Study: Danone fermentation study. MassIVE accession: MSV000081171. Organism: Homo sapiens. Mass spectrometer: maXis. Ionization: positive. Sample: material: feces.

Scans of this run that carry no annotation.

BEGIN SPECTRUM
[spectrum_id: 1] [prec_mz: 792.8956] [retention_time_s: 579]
# m/z	int (%)
87.0778	2
101.1102	2
157.1811	2
255.2534	1
487.5106	1
511.5316	2
537.5467	2
623.6955	7
624.7038	3
747.7650	3
748.7663	2
788.2010	1
788.8845	3
789.3520	3
789.8550	4
790.3643	2
790.8355	2
792.8983	100
END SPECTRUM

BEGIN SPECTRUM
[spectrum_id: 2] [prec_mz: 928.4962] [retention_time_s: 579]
# m/z	int (%)
87.0777	87
117.1359	54
175.1991	46
389.3973	54
447.4612	65
505.5233	58
563.5911	73
621.6498	60
679.7181	97
680.7258	35
737.7836	65
738.7913	33
795.8479	78
796.8643	30
853.9110	53
907.9526	31
908.4642	42
928.4960	100
END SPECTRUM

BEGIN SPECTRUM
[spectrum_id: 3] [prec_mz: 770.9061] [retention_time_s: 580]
# m/z	int (%)
87.0767	9
117.1380	7
233.2625	8
485.4697	7
486.4783	6
572.7610	29
573.7623	11
590.7766	73
591.7808	27
592.7857	11
608.7825	8
752.8892	100
753.8946	40
754.8920	10
767.8290	10
767.8983	9
768.8517	8
768.9023	6
END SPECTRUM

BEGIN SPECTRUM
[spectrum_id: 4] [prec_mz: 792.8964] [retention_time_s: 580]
# m/z	int (%)
101.1098	2
166.1648	2
171.1730	2
233.2698	2
277.3208	2
482.4860	2
537.5056	2
610.8381	2
623.7056	6
624.6968	2
748.7983	2
785.1407	2
788.9032	2
789.3478	2
789.8580	6
790.3611	2
790.8634	5
792.8978	100
END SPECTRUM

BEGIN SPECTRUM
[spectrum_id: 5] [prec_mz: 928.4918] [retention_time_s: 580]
# m/z	int (%)
87.0775	75
99.1172	30
117.1355	33
175.1976	35
389.4024	39
447.4643	31
505.5287	34
563.5901	46
621.6551	42
679.7200	53
737.7831	51
795.8472	30
853.9152	37
907.9542	28
908.4657	28
911.9827	26
926.0139	24
928.4962	100
END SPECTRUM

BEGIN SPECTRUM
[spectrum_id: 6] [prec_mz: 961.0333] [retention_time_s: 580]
# m/z	int (%)
117.1361	3
233.2586	3
302.3219	3
337.2400	5
563.5894	3
737.7856	3
792.8975	15
793.8994	5
853.9158	4
932.0096	3
957.0596	4
957.5059	4
957.5496	4
958.0460	15
958.3641	4
958.5560	11
959.0435	15
961.0294	100
END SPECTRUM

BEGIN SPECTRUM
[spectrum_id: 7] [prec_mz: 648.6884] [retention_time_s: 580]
# m/z	int (%)
99.1180	4
117.1364	6
215.2262	4
267.2798	7
337.1782	5
337.2319	100
338.2359	22
361.3785	6
389.4016	6
447.4631	4
505.5280	4
621.6743	5
645.6949	6
645.7406	4
646.7152	8
647.0217	4
647.1769	4
648.6927	76
END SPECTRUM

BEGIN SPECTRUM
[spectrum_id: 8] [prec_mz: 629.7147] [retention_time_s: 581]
# m/z	int (%)
117.1340	8
175.1985	7
186.1922	7
215.2262	8
233.2615	5
247.9233	13
267.2766	6
273.2927	6
317.2919	63
318.2945	11
344.7058	6
447.4625	10
505.5240	6
621.6567	9
626.7437	12
627.6896	10
627.7374	7
629.7088	100
END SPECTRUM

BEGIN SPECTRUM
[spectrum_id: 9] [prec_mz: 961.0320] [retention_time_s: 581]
# m/z	int (%)
115.1188	2
157.1845	2
505.5388	2
621.6500	3
679.7269	3
737.7841	2
792.8964	4
793.8986	2
795.8454	4
931.9957	2
932.5012	2
957.0565	4
957.5453	4
958.0411	8
958.5541	12
959.0506	17
959.3881	2
961.0326	100
END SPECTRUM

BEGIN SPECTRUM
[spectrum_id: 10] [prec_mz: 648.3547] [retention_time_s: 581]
# m/z	int (%)
87.0764	3
101.1348	5
117.1358	4
186.1954	5
233.2648	3
247.9230	4
267.2788	5
337.2328	81
338.2343	10
361.3698	4
380.3887	6
409.4202	4
438.4549	4
447.4600	6
563.5785	4
645.7523	4
646.7131	6
648.3547	100
END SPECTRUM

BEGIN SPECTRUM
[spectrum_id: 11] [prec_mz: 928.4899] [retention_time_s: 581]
# m/z	int (%)
87.0768	53
99.1159	17
117.1361	31
175.1993	17
389.4041	17
447.4625	14
505.5291	27
563.5906	30
621.6533	33
679.7192	36
680.7217	18
737.7866	20
795.8604	14
853.9031	25
907.9600	42
908.4598	28
926.5140	18
928.4938	100
END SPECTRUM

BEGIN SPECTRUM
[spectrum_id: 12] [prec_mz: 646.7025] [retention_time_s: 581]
# m/z	int (%)
117.1361	27
175.2000	20
185.1840	12
186.1921	13
247.9266	12
293.3220	15
325.3434	14
337.2327	100
359.3607	15
361.3755	23
409.4261	19
496.5185	13
505.5259	14
561.5782	13
621.6594	18
643.7253	27
644.7103	20
646.6995	19
END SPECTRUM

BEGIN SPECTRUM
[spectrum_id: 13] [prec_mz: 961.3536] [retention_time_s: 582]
# m/z	int (%)
87.0602	2
99.0994	3
117.1152	3
233.2169	2
447.3724	2
621.5381	2
679.5930	4
737.6394	2
792.7567	4
793.6891	2
795.6902	2
957.3496	4
957.8718	5
958.3698	22
958.8760	22
959.3757	12
959.8453	30
961.3524	100
END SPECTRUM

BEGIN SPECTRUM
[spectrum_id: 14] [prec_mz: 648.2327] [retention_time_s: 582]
# m/z	int (%)
81.0454	5
117.1111	7
244.2151	4
247.8753	4
267.2269	4
337.1692	64
338.1772	5
361.3040	4
389.3209	4
409.3399	4
429.3679	3
467.4018	4
563.4848	3
621.5344	4
645.6069	4
645.6375	5
646.5654	5
648.2340	100
END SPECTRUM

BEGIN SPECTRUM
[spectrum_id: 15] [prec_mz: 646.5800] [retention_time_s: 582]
# m/z	int (%)
81.0460	15
87.0615	14
99.0990	20
101.1173	12
117.1137	21
175.1652	15
186.1594	13
233.2190	11
244.2091	11
248.2121	16
273.2382	14
305.9319	13
337.1669	100
363.9890	13
496.9347	10
563.4927	15
621.5328	11
643.5720	15
END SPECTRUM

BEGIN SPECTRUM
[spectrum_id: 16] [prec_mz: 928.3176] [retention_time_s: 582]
# m/z	int (%)
87.0607	41
99.0987	15
117.1149	12
175.1642	13
233.2164	8
447.3786	12
505.4272	12
563.4818	13
621.5385	11
679.5908	16
680.5968	8
907.7993	31
908.2963	34
908.7867	20
909.3017	12
925.8443	25
926.3450	14
928.3188	100
END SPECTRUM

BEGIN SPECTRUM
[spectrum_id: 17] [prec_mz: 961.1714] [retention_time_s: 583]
# m/z	int (%)
175.1327	1
447.2994	2
505.3412	2
563.3766	2
621.4159	2
679.4640	3
737.5015	3
795.5401	3
853.5795	1
950.1791	1
957.1866	2
957.6840	4
958.1948	17
958.6954	21
959.1946	10
959.5206	1
959.6643	27
961.1713	100
END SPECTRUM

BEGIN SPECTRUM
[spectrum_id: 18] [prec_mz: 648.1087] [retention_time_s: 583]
# m/z	int (%)
81.0314	3
87.0455	3
99.0797	3
117.0914	5
175.1344	4
186.1244	3
215.1458	4
247.8318	4
267.1782	10
273.1852	3
337.1043	32
338.1084	3
389.2522	5
447.2986	4
505.3303	4
525.3518	3
646.4573	3
648.1104	100
END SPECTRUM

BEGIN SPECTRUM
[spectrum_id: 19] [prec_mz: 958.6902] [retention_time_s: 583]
# m/z	int (%)
117.0908	23
233.1735	15
331.2272	9
389.2561	13
447.2936	14
503.3171	9
505.3275	9
563.3794	16
621.4181	15
679.4635	17
737.5074	20
795.5419	23
796.5603	10
853.5867	17
854.5880	9
955.7164	13
957.1788	22
958.6914	100
END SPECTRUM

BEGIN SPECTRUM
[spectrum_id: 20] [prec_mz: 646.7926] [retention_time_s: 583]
# m/z	int (%)
81.0314	27
99.0792	24
117.0908	31
175.1329	35
186.1257	50
215.1467	38
233.1751	26
244.1693	21
247.8290	29
273.1859	25
305.8733	21
325.2199	18
337.1053	100
389.2528	19
447.2979	18
505.3365	32
621.4172	19
646.7898	29
END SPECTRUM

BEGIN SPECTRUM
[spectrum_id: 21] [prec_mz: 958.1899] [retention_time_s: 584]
# m/z	int (%)
87.0463	8
115.0760	9
117.0924	15
175.1322	14
389.2545	9
447.2934	13
503.3240	8
505.3393	9
563.3813	26
621.4177	13
679.4626	23
737.4917	12
795.5457	21
853.5895	16
911.6318	11
955.7081	16
956.2070	13
958.1930	100
END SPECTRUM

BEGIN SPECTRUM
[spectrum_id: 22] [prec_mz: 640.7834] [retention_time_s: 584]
# m/z	int (%)
99.0804	33
117.0902	94
157.1215	33
175.1351	30
233.1759	30
247.8280	42
267.1751	39
325.2028	65
337.1069	57
380.2554	36
409.2708	39
467.3107	35
505.3313	37
621.4223	42
638.0964	74
638.4321	100
638.7629	41
639.0994	42
END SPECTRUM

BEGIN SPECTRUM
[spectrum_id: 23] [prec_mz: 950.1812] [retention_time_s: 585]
# m/z	int (%)
115.0751	24
117.0904	36
157.1231	21
175.1336	30
233.1768	20
244.1691	22
447.2963	22
505.3375	19
563.3813	20
621.4185	31
679.4604	20
737.4972	23
795.5491	22
853.5922	25
945.6429	40
946.1447	100
946.6505	69
947.1525	24
END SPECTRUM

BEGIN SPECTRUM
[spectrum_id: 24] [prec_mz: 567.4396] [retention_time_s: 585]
# m/z	int (%)
211.1342	9
221.9433	4
281.2966	4
282.2805	37
283.1670	30
283.2894	4
284.1647	5
299.3051	6
310.3138	14
311.2989	4
407.7374	4
523.2466	4
564.7169	5
565.0692	4
565.3900	5
565.4764	5
565.5693	49
567.4410	100
END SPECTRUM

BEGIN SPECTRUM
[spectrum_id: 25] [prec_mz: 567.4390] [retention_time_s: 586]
# m/z	int (%)
97.0648	7
211.1322	10
281.2890	15
282.2829	42
283.1635	18
283.2857	9
284.2924	9
299.3060	8
300.3065	10
309.3289	14
310.3123	49
311.3222	7
329.3425	10
337.1099	8
564.5258	7
565.5040	6
565.5695	46
567.4362	100
END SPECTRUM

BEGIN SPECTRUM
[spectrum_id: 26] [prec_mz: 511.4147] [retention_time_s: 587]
# m/z	int (%)
115.9607	5
133.0826	5
142.9386	11
157.1237	4
165.8606	5
178.1154	7
227.1367	18
228.1422	9
253.2598	8
254.2447	15
271.2701	5
282.2802	11
341.7369	4
492.5370	6
508.5795	10
509.5073	16
509.5627	8
511.4138	100
END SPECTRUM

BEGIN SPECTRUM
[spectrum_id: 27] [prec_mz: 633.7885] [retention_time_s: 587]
# m/z	int (%)
81.0315	28
87.0452	32
99.0792	30
108.0841	44
115.0745	29
117.0904	100
137.1054	42
157.1229	32
166.1280	47
175.1355	50
186.1256	23
195.1455	22
195.8050	33
233.1749	40
319.1907	23
447.2922	27
505.3423	24
631.4968	59
END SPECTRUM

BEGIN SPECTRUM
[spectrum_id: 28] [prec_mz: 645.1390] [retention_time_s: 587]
# m/z	int (%)
99.0803	57
117.0911	100
157.1234	50
175.1336	47
186.1266	60
215.1445	43
267.1773	59
305.8673	60
325.2243	53
331.2091	50
389.2530	62
409.2688	49
438.2870	49
447.2939	99
467.3130	62
505.3330	56
563.3779	60
621.4216	98
END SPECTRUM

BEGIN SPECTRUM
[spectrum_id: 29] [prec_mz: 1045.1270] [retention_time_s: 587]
# m/z	int (%)
959.6282	3
959.6633	3
960.1641	6
960.6691	98
960.9222	3
961.0809	4
961.1686	100
961.5396	2
961.6749	56
962.1768	30
962.6800	11
963.1604	3
1022.1354	2
1040.6849	2
1041.1748	3
END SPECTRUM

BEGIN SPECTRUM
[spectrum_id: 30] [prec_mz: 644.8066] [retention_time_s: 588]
# m/z	int (%)
81.0317	67
99.0802	81
117.0904	100
175.1325	88
186.1251	79
215.1461	83
233.1756	65
244.1667	88
247.8288	95
248.1642	59
267.1789	92
389.2495	58
409.2683	68
438.2897	83
447.2955	95
467.3094	74
563.3749	66
621.4180	71
END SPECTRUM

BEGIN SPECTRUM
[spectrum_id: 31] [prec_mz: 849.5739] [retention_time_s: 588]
# m/z	int (%)
81.0281	4
87.0443	8
157.1262	5
175.1333	4
365.1327	6
371.2333	6
805.5502	9
826.5707	8
827.0687	7
845.5877	9
846.0768	5
846.6219	9
846.6941	4
847.0982	24
847.4243	4
847.5927	41
847.9263	4
849.5731	100
END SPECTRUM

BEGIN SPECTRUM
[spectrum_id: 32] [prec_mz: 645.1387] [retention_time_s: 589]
# m/z	int (%)
99.0802	45
117.0912	87
175.1311	41
186.1234	45
247.8313	72
305.8726	49
306.2083	39
363.9158	36
380.2495	37
389.2549	76
409.2689	53
438.2888	63
447.2929	100
467.3105	44
496.3352	52
505.3332	63
563.3763	52
621.4197	86
END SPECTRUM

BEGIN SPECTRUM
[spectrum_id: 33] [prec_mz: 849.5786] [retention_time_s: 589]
# m/z	int (%)
81.0327	5
87.0439	10
157.1210	11
206.1553	6
295.8600	5
677.5201	5
797.5567	5
805.5389	6
827.0784	6
827.5632	8
845.0895	10
845.6003	6
846.0953	5
846.6080	10
847.1044	37
847.6095	33
847.7078	7
849.5783	100
END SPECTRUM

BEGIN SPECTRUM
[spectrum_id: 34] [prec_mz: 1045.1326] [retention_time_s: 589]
# m/z	int (%)
880.6608	2
959.6577	6
960.1430	8
960.6723	85
961.1735	100
961.6708	52
962.1724	27
962.6719	8
963.1828	2
1041.1307	2
END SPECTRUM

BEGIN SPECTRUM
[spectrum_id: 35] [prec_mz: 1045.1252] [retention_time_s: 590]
# m/z	int (%)
959.6453	6
960.1415	9
960.5491	3
960.6699	87
961.1718	100
961.6687	59
962.1753	24
962.6700	6
963.1619	2
1041.7014	2
END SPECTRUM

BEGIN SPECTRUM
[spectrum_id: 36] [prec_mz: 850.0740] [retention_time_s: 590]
# m/z	int (%)
87.0421	7
101.0686	5
101.0951	6
131.0355	5
157.1204	8
235.1536	12
322.7266	7
536.3763	5
569.3060	5
571.3517	5
777.5190	6
805.5334	7
826.5786	12
827.0691	9
847.1022	31
847.6078	40
848.1022	14
850.0794	100
END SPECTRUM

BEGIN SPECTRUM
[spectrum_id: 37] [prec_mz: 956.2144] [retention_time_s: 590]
# m/z	int (%)
87.0439	58
117.0918	73
175.1329	41
389.2534	38
447.2918	66
505.3386	63
563.3784	89
621.4192	67
679.4612	74
680.4680	40
737.5042	100
738.5112	61
795.5445	76
796.5467	33
853.5909	64
854.5856	31
911.6320	47
937.1424	29
END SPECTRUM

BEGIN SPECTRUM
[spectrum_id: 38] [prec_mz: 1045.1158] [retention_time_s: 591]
# m/z	int (%)
365.1344	3
880.6570	2
959.6381	12
960.1448	13
960.4956	2
960.6673	100
961.0177	2
961.0615	2
961.1664	93
961.6711	52
962.1653	23
962.6763	8
1022.1318	2
END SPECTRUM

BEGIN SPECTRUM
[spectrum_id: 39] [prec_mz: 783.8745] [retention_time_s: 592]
# m/z	int (%)
81.0329	6
87.0450	14
117.0927	10
175.1335	10
186.1214	12
255.2302	11
262.2538	6
447.2882	6
467.3132	6
501.2806	8
505.3455	8
780.5825	6
780.6575	8
781.2120	9
781.5864	14
781.8850	13
782.2227	26
783.8719	100
END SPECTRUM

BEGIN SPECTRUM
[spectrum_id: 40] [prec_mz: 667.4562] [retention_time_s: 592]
# m/z	int (%)
81.0313	9
101.0663	9
117.0921	10
157.1088	11
175.1324	9
215.1440	8
302.7115	8
325.1945	23
363.2604	10
365.1356	39
366.1438	11
383.2122	8
385.2338	28
467.3111	14
648.1033	11
648.4506	12
665.4993	14
667.4579	100
END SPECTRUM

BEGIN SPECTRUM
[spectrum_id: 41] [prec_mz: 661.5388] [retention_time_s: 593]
# m/z	int (%)
81.0312	16
101.0711	14
175.1341	10
186.1246	18
233.1785	10
247.1601	12
267.1805	13
273.1608	9
321.2373	14
361.2373	10
408.2619	9
447.2919	9
456.3216	9
467.3105	9
657.7777	24
658.5091	16
659.5145	74
661.5407	100
END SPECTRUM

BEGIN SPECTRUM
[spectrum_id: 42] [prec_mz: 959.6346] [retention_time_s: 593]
# m/z	int (%)
87.0435	7
117.0904	6
175.1322	8
447.2936	7
505.3331	8
563.3788	7
621.4213	7
679.4585	12
737.5030	10
795.5458	9
853.5815	8
936.6353	6
955.7055	7
956.2078	6
956.7169	5
957.1629	25
957.6670	38
959.6422	100
END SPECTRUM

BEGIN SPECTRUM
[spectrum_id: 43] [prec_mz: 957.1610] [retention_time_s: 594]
# m/z	int (%)
87.0447	65
99.0803	32
117.0919	39
447.2905	32
505.3314	38
563.3806	36
621.4188	50
679.4583	53
737.5035	63
738.5090	35
795.5435	44
853.5872	33
854.5932	31
911.6266	36
936.6335	49
937.1346	42
937.6415	29
957.1631	100
END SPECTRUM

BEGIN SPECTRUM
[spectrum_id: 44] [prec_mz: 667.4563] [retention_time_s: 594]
# m/z	int (%)
87.0444	4
115.0756	5
117.0920	6
214.1363	4
215.1426	5
244.1648	4
247.8306	7
305.8719	5
325.2004	6
365.1361	9
409.2638	3
447.2925	4
621.4133	5
648.1093	6
648.4489	4
665.4754	4
665.8104	7
667.4560	100
END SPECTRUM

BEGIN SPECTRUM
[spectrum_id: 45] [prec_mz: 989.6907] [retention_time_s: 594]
# m/z	int (%)
81.0307	4
117.0896	2
389.2515	2
447.2917	2
505.3392	2
621.4230	3
679.4537	3
737.4996	7
795.5387	4
959.6500	2
960.6832	4
961.1642	7
986.2169	5
986.6278	2
986.7029	6
987.2089	14
987.7200	17
989.6877	100
END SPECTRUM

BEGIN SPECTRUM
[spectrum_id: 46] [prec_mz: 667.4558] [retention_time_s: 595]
# m/z	int (%)
99.0809	6
115.0750	2
117.0909	4
175.1328	4
186.1230	4
215.1463	2
244.1679	4
247.8321	3
267.1781	4
325.2199	4
365.1395	5
380.2448	3
447.2956	2
563.3792	2
648.4532	2
665.4612	2
665.8061	4
667.4570	100
END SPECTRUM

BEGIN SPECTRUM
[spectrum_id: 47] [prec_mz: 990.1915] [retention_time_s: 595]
# m/z	int (%)
117.0899	4
175.1313	3
621.4207	3
679.4600	2
737.5119	5
853.5930	4
911.6475	2
960.6627	3
961.1638	3
986.2087	4
986.7032	6
986.9476	2
987.2109	13
987.7172	16
988.2124	10
988.5519	3
988.6863	42
990.1941	100
END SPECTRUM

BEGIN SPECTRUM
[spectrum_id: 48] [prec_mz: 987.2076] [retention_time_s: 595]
# m/z	int (%)
117.0899	32
186.1237	17
233.1760	31
389.2558	17
447.2983	18
505.3345	19
563.3731	29
621.4227	35
679.4595	27
737.5096	28
795.5434	17
796.5554	17
853.5919	26
911.6297	23
983.6658	25
984.7330	27
985.2370	20
987.2155	100
END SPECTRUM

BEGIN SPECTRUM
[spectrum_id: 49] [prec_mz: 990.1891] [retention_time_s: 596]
# m/z	int (%)
233.1760	2
447.2979	2
505.3380	3
563.3782	2
621.4171	3
679.4707	2
737.5067	3
795.5396	2
853.5822	2
960.6489	2
961.6688	2
986.2018	3
986.6977	4
987.2117	10
987.7187	11
988.2149	8
988.6815	33
990.1878	100
END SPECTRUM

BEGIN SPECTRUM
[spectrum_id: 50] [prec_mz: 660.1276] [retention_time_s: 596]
# m/z	int (%)
117.0906	75
186.1241	29
215.1460	23
247.8301	23
373.2342	27
389.2547	46
409.2666	24
438.7922	20
447.2945	20
467.3082	27
505.3413	20
621.4127	17
657.4395	100
657.5012	26
657.7755	93
658.1110	66
658.4449	43
658.5134	20
END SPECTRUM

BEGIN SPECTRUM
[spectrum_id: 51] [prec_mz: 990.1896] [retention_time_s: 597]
# m/z	int (%)
99.0799	2
117.0901	2
175.1331	2
505.3401	1
621.4135	2
679.4581	3
737.5042	2
738.5087	1
795.5325	2
796.5571	1
853.5903	2
986.1995	2
986.7007	5
987.2092	17
987.7104	16
988.2127	15
988.6807	28
990.1898	100
END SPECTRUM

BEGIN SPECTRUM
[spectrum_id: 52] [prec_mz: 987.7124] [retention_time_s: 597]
# m/z	int (%)
99.0792	10
117.0909	9
175.1339	10
447.2981	10
505.3417	15
563.3743	14
621.4136	12
679.4594	19
680.4610	9
737.4968	16
795.5585	15
796.5427	11
853.5779	10
969.6636	11
984.7182	11
985.7305	13
986.1990	27
987.7138	100
END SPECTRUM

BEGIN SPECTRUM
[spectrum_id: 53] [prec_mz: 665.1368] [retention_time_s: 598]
# m/z	int (%)
81.0302	56
99.0796	51
117.0912	100
175.1314	48
186.1253	56
233.1767	45
247.8291	63
267.1765	85
305.8727	71
325.2122	51
389.2512	70
438.2888	49
447.2939	73
467.3085	54
505.3328	70
554.3730	43
563.3743	49
621.4225	73
END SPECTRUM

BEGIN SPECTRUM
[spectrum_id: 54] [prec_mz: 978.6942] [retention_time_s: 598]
# m/z	int (%)
87.0439	8
101.0989	9
117.0898	20
157.1240	8
175.1327	18
215.1490	8
233.1729	10
244.1635	13
273.1858	16
302.2079	12
331.2229	8
389.2682	8
951.6666	9
974.6691	69
975.1691	100
975.6707	54
976.1803	19
976.6818	10
END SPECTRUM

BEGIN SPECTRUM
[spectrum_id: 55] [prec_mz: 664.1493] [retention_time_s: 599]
# m/z	int (%)
81.0312	58
99.0814	63
117.0918	100
175.1323	64
186.1254	82
247.8280	72
267.1786	64
273.1899	58
286.8555	60
305.8715	79
389.2542	73
409.2668	81
438.2878	68
447.2885	99
467.3116	66
467.8105	58
505.3327	79
563.3778	69
END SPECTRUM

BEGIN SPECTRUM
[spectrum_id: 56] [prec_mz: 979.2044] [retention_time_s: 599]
# m/z	int (%)
117.0924	26
157.1251	17
175.1322	25
233.1745	17
244.1689	15
273.1877	17
291.2143	15
302.2113	21
331.2283	15
679.4631	16
737.4994	23
796.5447	16
853.5806	15
974.6644	41
975.1670	100
975.6716	79
976.1569	33
976.6810	16
END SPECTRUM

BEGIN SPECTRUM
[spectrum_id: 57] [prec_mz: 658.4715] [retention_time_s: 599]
# m/z	int (%)
81.0321	75
117.0910	93
175.1342	93
186.1246	50
215.1448	52
233.1736	40
247.8291	68
267.1765	84
380.2447	62
389.2544	62
409.2640	51
438.7912	45
447.2962	92
467.3148	100
495.3276	52
496.3358	40
505.3378	53
621.4176	60
END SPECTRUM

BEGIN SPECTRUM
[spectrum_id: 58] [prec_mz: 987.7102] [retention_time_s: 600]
# m/z	int (%)
99.0795	8
117.0892	7
389.2527	7
447.2944	8
505.3347	8
563.3762	11
621.4177	12
679.4629	15
737.4986	13
738.5042	6
795.5412	11
853.5908	7
911.6205	8
984.7236	6
985.2320	8
985.7236	7
986.1914	16
987.7109	100
END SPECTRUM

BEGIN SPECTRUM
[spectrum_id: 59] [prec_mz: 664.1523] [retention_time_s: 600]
# m/z	int (%)
87.0429	44
99.0803	67
117.0897	86
175.1350	60
186.1254	53
247.8301	63
267.1763	94
273.1824	43
380.2450	41
389.2498	73
409.2673	54
438.2866	83
447.2924	79
467.3080	54
496.3256	47
505.3349	86
563.3732	76
621.4198	100
END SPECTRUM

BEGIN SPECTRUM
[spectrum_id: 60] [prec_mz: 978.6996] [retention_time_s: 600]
# m/z	int (%)
87.0436	18
117.0900	35
175.1315	30
233.1739	31
244.1684	19
273.1860	22
302.7122	18
505.3435	20
563.3721	29
621.4182	26
679.4695	20
737.5092	29
795.5388	19
853.5793	20
974.6674	71
975.1685	100
975.6711	98
976.1763	42
END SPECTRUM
